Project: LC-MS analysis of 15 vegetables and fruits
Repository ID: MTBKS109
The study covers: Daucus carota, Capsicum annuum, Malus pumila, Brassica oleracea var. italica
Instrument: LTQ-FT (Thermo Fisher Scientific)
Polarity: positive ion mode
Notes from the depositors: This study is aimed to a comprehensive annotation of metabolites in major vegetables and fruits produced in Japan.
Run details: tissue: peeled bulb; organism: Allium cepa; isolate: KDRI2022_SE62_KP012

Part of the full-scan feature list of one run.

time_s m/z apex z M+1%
5089 475.296 1.0e4 - -
5089 339.236 4.5e3 - -
5089 270.097 4.4e3 - -
5089 346.259 2.8e3 - -
5093 644.592 5.1e3 - -
5100 846.065 5.3e3 - -
5100 375.255 4.3e3 - -
5100 237.087 3.8e3 - -
5100 394.242 3.2e3 - -
5100 230.102 2.3e3 - -
5103 377.289 3.1e3 - -
5103 381.049 2.9e3 - -
5103 354.931 2.8e3 - -
5109 285.224 5.5e3 - -
5112 352.305 3.1e3 - -
5115 503.037 6.5e3 - -
5115 344.269 4.3e3 - -
5115 373.240 4.2e3 - -
5115 485.026 3.6e3 - -
5119 232.097 3.8e3 - -
5119 640.567 3.6e3 - -
5119 355.319 3.6e3 - -
5123 324.243 2.4e3 - -
5126 415.229 5.8e3 - -
5128 959.673 5.8e3 - -
5128 399.253 5.0e3 - -
5132 323.240 1.1e4 - -
5132 681.482 3.8e3 - -
5132 274.091 2.9e3 - -
5132 375.257 2.5e3 - -
5135 613.689 6.2e3 - -
5135 325.210 4.1e3 - -
5135 195.088 1.9e3 - -
5137 502.195 5.0e3 - -
5139 372.274 7.0e3 - -
5139 670.715 6.0e3 - -
5139 299.240 5.3e3 - -
5139 313.238 3.6e3 - -
5139 279.159 3.4e3 - -
5139 220.061 2.3e3 - -
